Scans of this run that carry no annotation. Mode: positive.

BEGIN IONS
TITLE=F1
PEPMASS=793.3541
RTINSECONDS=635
379.152 62
380.154 13
437.193 100
438.196 22
439.198 5
END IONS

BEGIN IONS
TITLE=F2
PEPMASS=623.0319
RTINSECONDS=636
125.991 13
168.002 6
186.963 8
227.925 6
248.980 8
267.941 9
269.936 14
274.933 7
287.947 11
289.943 21
290.926 11
291.937 14
292.923 8
309.952 8
311.947 11
329.957 9
331.953 32
333.948 9
349.964 8
351.960 23
352.944 9
353.954 12
373.965 10
391.975 7
393.971 55
395.967 12
413.978 33
415.973 26
455.987 30
457.985 9
475.994 36
477.989 49
540.006 85
541.008 12
558.018 31
623.031 100
END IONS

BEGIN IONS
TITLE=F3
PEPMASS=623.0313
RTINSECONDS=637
125.991 12
186.963 6
229.921 7
248.981 8
267.942 7
269.937 14
274.932 8
287.949 6
289.944 17
290.929 12
291.941 12
309.953 7
311.948 10
329.958 10
331.954 30
333.950 10
349.964 7
351.960 20
352.943 7
353.957 11
373.964 9
393.971 48
395.966 8
411.982 5
413.977 29
414.960 5
415.973 27
455.987 31
457.985 11
475.994 35
477.991 43
478.992 7
540.007 85
541.009 10
558.017 29
623.032 100
END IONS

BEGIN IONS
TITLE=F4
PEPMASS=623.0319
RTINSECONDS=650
125.992 14
186.963 9
227.927 8
229.921 8
267.942 9
269.937 18
274.932 11
287.949 12
289.944 25
290.928 18
291.939 13
309.952 10
311.947 11
329.959 8
331.955 35
332.943 6
333.950 11
349.966 7
351.961 24
352.944 8
353.956 9
371.970 8
373.967 9
393.971 54
395.969 10
411.983 7
413.978 28
415.973 26
455.988 38
457.986 9
475.995 38
477.991 56
540.007 100
541.011 14
558.018 34
623.033 99
END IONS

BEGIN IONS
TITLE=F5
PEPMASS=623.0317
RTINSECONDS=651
125.991 19
186.964 9
229.922 9
245.937 7
267.941 10
269.937 18
274.931 9
287.948 12
289.943 19
290.927 12
291.937 15
292.923 11
309.951 8
311.946 9
329.958 11
331.953 35
333.949 14
349.964 10
351.960 22
352.944 10
353.955 14
354.942 7
373.963 12
391.974 10
393.970 55
395.967 11
413.977 38
415.971 24
455.988 38
457.984 10
475.994 39
477.989 58
540.006 97
541.012 9
558.016 34
623.030 100
END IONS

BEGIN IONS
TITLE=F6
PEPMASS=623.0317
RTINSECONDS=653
125.991 13
248.981 7
269.936 10
274.932 7
287.948 7
289.945 13
290.927 11
291.939 7
292.922 7
311.948 9
329.958 8
331.955 24
333.950 9
349.965 6
351.960 18
352.945 5
353.956 10
373.965 8
393.971 38
413.977 23
415.973 18
455.987 29
457.984 6
475.994 31
477.990 42
540.007 76
541.008 9
558.019 29
623.031 100
END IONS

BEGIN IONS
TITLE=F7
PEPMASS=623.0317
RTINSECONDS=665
125.991 18
186.962 8
229.921 7
248.980 9
267.942 8
269.937 13
274.932 9
287.948 10
289.943 22
290.927 13
291.939 16
292.925 6
311.946 9
329.959 10
331.954 41
333.950 9
349.964 7
351.960 20
352.945 7
353.956 14
373.965 11
391.975 8
393.970 58
395.967 11
411.980 7
413.977 33
415.972 25
416.958 7
455.987 32
457.986 10
475.993 36
477.990 56
540.007 96
541.011 14
558.018 32
623.031 100
END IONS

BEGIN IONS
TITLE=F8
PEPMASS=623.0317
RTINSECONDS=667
125.992 9
186.962 6
269.936 11
274.931 6
289.943 15
290.928 7
291.938 9
309.949 7
311.949 6
329.958 7
331.954 19
333.952 10
351.961 12
352.946 8
353.953 6
373.966 6
391.973 6
393.971 42
395.970 7
413.977 24
415.972 16
455.988 24
457.983 8
475.992 28
477.989 41
540.005 83
541.010 10
558.016 32
623.031 100
END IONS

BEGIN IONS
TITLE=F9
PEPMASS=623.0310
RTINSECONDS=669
125.991 11
186.963 7
212.915 5
269.937 10
274.932 6
289.943 14
290.928 12
291.938 9
292.924 6
309.953 5
311.947 6
329.959 7
331.953 26
333.948 9
351.960 19
353.955 8
373.965 8
391.974 7
393.971 40
395.969 8
413.977 21
415.974 20
455.987 30
457.984 9
475.993 30
477.990 43
540.007 79
541.007 9
558.016 27
623.031 100
END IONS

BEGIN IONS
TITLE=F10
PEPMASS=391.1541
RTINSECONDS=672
149.023 4
177.088 4
391.154 100
END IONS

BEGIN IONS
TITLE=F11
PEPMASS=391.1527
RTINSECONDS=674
149.023 5
177.089 4
391.153 100
END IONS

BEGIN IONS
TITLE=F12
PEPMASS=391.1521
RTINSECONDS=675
149.023 7
177.088 5
391.153 100
END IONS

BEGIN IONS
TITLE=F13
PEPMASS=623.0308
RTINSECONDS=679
125.991 7
168.002 5
227.927 5
229.922 5
267.942 8
269.937 11
274.933 6
287.946 6
289.944 13
290.928 9
291.939 11
309.952 6
311.947 8
329.958 9
331.953 24
333.949 9
349.964 6
351.961 18
352.945 6
353.957 8
373.964 10
391.973 6
393.970 38
395.966 8
413.977 23
415.972 20
455.987 30
457.986 8
475.993 27
477.990 41
540.005 75
541.010 9
558.016 25
623.032 100
END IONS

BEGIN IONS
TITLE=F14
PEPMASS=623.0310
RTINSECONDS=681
125.991 11
206.970 5
245.938 6
248.980 7
267.941 6
269.937 12
274.932 6
289.943 11
290.927 10
291.938 8
311.948 6
329.956 8
331.954 25
333.949 7
351.960 18
353.956 11
393.971 43
395.966 7
413.976 20
415.973 20
455.987 25
457.984 11
475.993 29
477.990 46
540.007 76
541.009 12
558.018 28
623.031 100
END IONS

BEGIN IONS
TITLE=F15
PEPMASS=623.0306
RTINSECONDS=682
125.991 10
186.964 6
267.942 6
269.938 10
274.932 6
287.949 8
289.945 17
290.927 11
291.938 8
292.923 5
311.950 8
329.957 7
331.954 22
333.950 6
351.961 13
353.955 7
393.971 39
395.967 6
411.982 6
413.977 26
415.973 16
455.986 28
457.986 8
475.994 29
477.989 39
540.006 78
541.011 9
558.017 29
623.032 100
END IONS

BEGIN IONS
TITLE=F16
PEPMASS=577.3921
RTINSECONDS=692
269.209 22
577.392 100
END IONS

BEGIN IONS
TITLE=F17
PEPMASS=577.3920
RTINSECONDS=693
269.209 23
270.213 5
577.391 100
END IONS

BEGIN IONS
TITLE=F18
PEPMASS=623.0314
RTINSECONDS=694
125.991 11
248.980 7
267.940 8
269.936 12
274.932 7
287.946 6
289.943 16
290.927 9
291.939 10
309.952 6
311.949 7
329.957 9
331.954 32
333.949 8
349.963 6
351.958 19
352.945 7
353.956 10
371.968 7
373.962 9
391.974 7
393.970 39
411.981 6
413.977 19
415.973 23
455.987 30
457.984 8
475.992 33
477.990 42
540.006 78
541.008 10
558.017 33
621.417 62
623.033 100
END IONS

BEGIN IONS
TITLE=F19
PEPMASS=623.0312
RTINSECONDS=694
125.990 11
168.001 5
267.941 6
269.937 9
274.931 7
289.942 14
290.927 10
291.939 11
292.921 5
311.948 8
329.957 8
331.954 29
333.948 8
351.960 17
353.956 12
373.964 6
391.975 8
393.970 38
395.967 6
413.976 23
415.972 21
455.988 32
457.984 11
475.995 27
477.990 39
540.007 78
541.008 12
558.016 28
621.418 54
623.031 100
END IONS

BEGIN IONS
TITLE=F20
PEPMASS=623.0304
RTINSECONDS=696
125.991 16
186.961 7
227.927 8
245.939 7
267.941 7
269.936 16
274.932 9
287.947 12
289.942 24
290.926 15
291.937 13
292.924 8
311.947 10
329.957 12
331.954 34
333.949 12
351.960 26
352.948 9
353.956 13
373.965 10
391.973 9
393.970 51
395.966 10
411.980 8
413.977 36
415.973 23
455.988 35
457.987 11
475.994 34
477.990 58
478.993 8
540.007 92
541.011 13
558.017 36
621.418 48
623.032 100
END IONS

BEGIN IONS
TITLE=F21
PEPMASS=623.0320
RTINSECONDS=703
125.991 12
186.962 7
248.981 6
269.936 10
287.946 7
289.943 13
290.926 8
291.939 7
311.947 6
331.953 21
333.948 7
351.959 17
352.947 6
353.955 6
373.964 8
393.970 36
395.966 7
413.976 19
415.973 16
455.986 25
457.983 7
475.994 26
477.988 44
540.005 71
541.010 12
558.017 26
623.032 100
END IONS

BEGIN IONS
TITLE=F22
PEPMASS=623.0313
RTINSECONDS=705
125.991 9
168.002 6
186.963 5
269.938 13
274.934 7
287.947 8
289.945 13
290.929 9
291.938 8
309.951 5
311.946 8
329.958 9
331.954 23
333.950 8
349.966 7
351.959 18
353.957 9
373.967 8
393.971 41
395.967 8
413.977 26
415.973 19
455.987 25
457.984 11
475.993 31
477.990 38
540.007 73
541.006 8
558.017 29
623.033 100
END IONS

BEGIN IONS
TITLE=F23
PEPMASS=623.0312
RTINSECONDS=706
125.991 14
186.963 7
229.922 6
248.980 6
269.937 11
274.932 8
287.947 8
289.943 21
290.925 14
291.939 9
292.922 6
309.952 8
311.948 8
329.959 7
331.953 21
351.959 22
352.943 7
353.955 9
373.964 7
391.975 7
393.971 32
395.967 7
411.981 6
413.979 24
415.974 21
455.987 30
457.983 10
475.995 27
477.990 38
540.007 72
541.007 9
558.016 29
623.031 100
END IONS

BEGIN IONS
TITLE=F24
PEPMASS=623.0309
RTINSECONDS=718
125.991 16
186.963 11
229.921 9
247.932 8
248.982 8
267.941 7
269.936 17
274.933 6
287.947 14
289.945 25
290.928 13
291.937 12
292.924 7
309.952 12
311.950 10
329.958 13
331.954 35
333.949 9
349.963 7
351.959 19
352.945 10
353.956 16
373.965 10
391.976 7
393.971 59
395.967 9
413.977 36
415.974 29
455.988 43
457.985 12
475.994 41
477.989 61
540.007 89
541.012 14
558.017 41
623.029 100
END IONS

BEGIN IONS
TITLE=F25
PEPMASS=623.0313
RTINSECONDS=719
125.991 15
227.925 9
229.922 7
248.981 8
267.943 8
269.937 17
274.932 11
287.948 9
289.943 23
290.926 16
291.939 11
292.924 6
309.953 7
311.948 9
329.958 11
331.954 28
332.939 7
333.950 10
349.966 7
351.961 19
352.948 8
353.955 10
373.965 11
391.974 7
393.971 53
395.969 9
413.978 31
415.973 23
455.987 35
457.985 12
475.995 39
477.991 55
540.006 100
541.008 9
558.018 35
623.032 79
END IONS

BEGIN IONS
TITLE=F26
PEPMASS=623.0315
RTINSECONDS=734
125.991 10
206.969 5
267.943 7
269.936 12
274.933 7
287.948 8
289.944 14
290.928 10
291.940 9
311.947 8
331.954 26
333.948 8
349.965 7
351.961 23
352.944 8
353.955 13
373.963 9
393.970 39
395.965 9
413.976 26
415.973 21
455.986 29
457.984 8
475.994 28
477.989 41
540.006 80
541.008 12
558.018 33
623.032 100
END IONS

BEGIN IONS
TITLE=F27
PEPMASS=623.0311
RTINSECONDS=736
125.991 12
168.001 8
186.963 8
227.927 7
248.981 7
267.941 8
269.936 11
274.932 7
287.948 7
289.944 19
290.927 11
291.939 11
301.140 8
329.960 12
331.954 26
333.950 7
351.960 20
373.967 7
393.972 40
395.965 10
413.979 23
415.974 26
455.988 28
457.984 9
475.996 32
477.991 46
540.007 84
541.007 11
558.018 34
623.032 100
END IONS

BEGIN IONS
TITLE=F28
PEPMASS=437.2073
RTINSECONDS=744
113.028 5
149.023 15
160.991 5
167.997 9
177.002 11
186.008 11
195.012 20
204.018 7
204.981 22
217.053 17
222.991 12
235.063 16
241.003 6
242.070 5
247.063 5
251.075 8
253.074 8
261.043 43
265.073 5
270.100 13
271.086 6
279.054 38
279.106 21
297.064 27
298.132 37
307.137 56
308.141 7
335.119 8
353.128 6
409.182 9
437.207 100
END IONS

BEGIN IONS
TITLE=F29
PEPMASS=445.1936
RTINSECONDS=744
105.033 27
149.023 36
164.964 12
184.988 6
192.957 8
193.993 15
202.998 11
220.952 20
222.024 16
231.030 6
238.964 9
250.056 51
259.062 7
278.087 77
279.088 7
287.094 6
306.118 100
307.118 10
324.979 18
335.097 7
342.989 6
351.090 14
381.043 7
END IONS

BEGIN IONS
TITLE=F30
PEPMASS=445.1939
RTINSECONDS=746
105.033 31
149.023 44
164.963 17
175.981 6
184.987 5
192.957 14
193.993 14
194.974 7
202.998 16
210.968 6
220.954 16
221.959 9
222.024 23
231.030 9
238.962 12
241.050 6
250.055 49
259.062 11
278.087 57
279.090 9
283.026 8
305.120 9
306.118 100
307.120 13
324.979 12
335.094 11
351.089 16
381.044 8
411.124 7
413.033 7
END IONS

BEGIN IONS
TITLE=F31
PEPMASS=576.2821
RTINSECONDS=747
149.023 5
279.159 4
301.140 100
302.144 13
437.208 11
437.709 6
END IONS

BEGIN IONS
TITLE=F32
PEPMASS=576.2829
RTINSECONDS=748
149.023 6
279.159 4
301.141 100
302.144 13
437.208 11
437.709 5
END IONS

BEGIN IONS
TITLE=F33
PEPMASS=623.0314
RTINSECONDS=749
125.991 11
186.965 6
248.980 6
267.941 6
269.936 13
274.930 5
287.946 9
289.942 18
290.929 10
291.937 9
301.139 7
309.952 8
311.949 7
329.957 9
331.954 24
333.949 7
345.203 11
351.960 21
352.945 7
353.954 10
373.965 7
391.977 6
393.971 42
395.967 6
413.977 24
415.972 24
455.986 29
457.983 11
475.994 28
477.989 45
478.986 8
482.219 7
540.006 75
541.013 11
558.017 30
623.031 100
END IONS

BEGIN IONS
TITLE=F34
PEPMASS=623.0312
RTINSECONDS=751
125.991 6
267.941 6
269.936 11
287.948 8
289.944 12
290.927 8
291.937 11
301.140 6
309.952 9
311.947 7
331.953 23
333.951 8
345.204 19
351.961 15
352.947 7
353.955 13
354.941 6
393.971 41
413.977 29
415.972 22
455.988 25
457.984 7
475.994 29
477.989 44
482.217 6
540.006 76
541.012 9
558.018 26
623.031 100
END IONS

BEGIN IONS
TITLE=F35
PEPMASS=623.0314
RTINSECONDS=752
125.991 11
168.001 5
248.914 6
267.941 5
269.935 13
274.932 6
287.947 8
289.943 15
290.926 10
291.938 10
301.142 8
309.952 6
311.948 7
329.957 10
331.954 26
333.948 8
345.203 22
349.962 5
351.960 21
353.957 8
373.966 7
391.978 6
393.970 44
395.966 8
413.976 22
415.973 24
455.988 25
457.982 9
475.993 32
477.990 48
482.222 7
540.006 78
541.004 8
558.018 28
623.032 100
END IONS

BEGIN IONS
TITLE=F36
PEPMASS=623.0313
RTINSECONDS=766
125.990 10
248.979 8
269.938 11
287.945 9
289.943 15
290.927 9
291.939 11
301.141 10
309.953 9
311.946 7
329.959 8
331.953 30
349.965 8
351.961 21
352.947 10
353.955 6
373.965 7
393.971 48
395.968 9
413.977 26
415.973 22
455.988 31
475.994 36
477.991 46
540.007 87
541.010 11
558.017 31
623.032 100
END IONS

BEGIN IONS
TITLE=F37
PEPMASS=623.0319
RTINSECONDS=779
125.991 8
186.964 6
267.942 5
269.937 10
274.933 6
287.949 6
289.944 14
290.928 9
291.939 7
309.952 6
311.948 7
329.959 7
331.955 24
333.950 8
349.965 5
351.961 17
352.945 6
353.956 8
373.965 8
391.976 6
393.971 42
395.968 8
411.981 5
413.978 29
414.970 5
415.973 22
455.988 35
457.985 10
475.995 40
477.991 54
478.990 7
540.008 100
541.011 13
558.019 41
559.021 5
623.034 38
END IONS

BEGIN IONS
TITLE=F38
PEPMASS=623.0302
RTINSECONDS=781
125.991 12
269.936 9
289.942 19
290.926 7
329.960 9
331.954 21
333.948 8
351.959 17
353.957 8
373.964 9
393.970 45
395.967 7
413.976 24
415.973 20
455.986 28
457.983 11
475.993 35
477.990 43
540.006 78
541.010 11
558.020 31
623.031 100
END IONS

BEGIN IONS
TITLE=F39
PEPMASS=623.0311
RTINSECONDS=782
125.991 11
186.962 6
267.941 7
269.936 12
287.945 7
289.943 15
290.927 9
291.937 9
311.947 9
329.957 9
331.953 30
333.949 11
351.960 22
373.965 10
393.971 35
395.966 10
413.977 23
415.973 20
455.988 34
457.981 8
475.994 41
477.989 45
540.008 84
541.010 9
558.017 25
623.031 100
END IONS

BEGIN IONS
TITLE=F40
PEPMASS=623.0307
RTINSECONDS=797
125.992 10
248.980 7
269.937 10
289.943 11
290.927 10
291.937 8
311.949 7
331.956 19
333.949 9
351.959 14
353.954 10
373.967 7
393.971 32
413.976 21
415.973 18
455.988 25
457.984 10
475.995 27
477.991 36
540.006 74
541.007 9
558.015 30
623.031 100
END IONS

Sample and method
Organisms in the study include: Burkholderia cenocepacia J2315, Burkholderia cenocepacia K56-2Valvano
MS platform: impact II
Sample: extract: ethyl acetate; medium: M9 minimal medium; method: positive mode, impact II
Study: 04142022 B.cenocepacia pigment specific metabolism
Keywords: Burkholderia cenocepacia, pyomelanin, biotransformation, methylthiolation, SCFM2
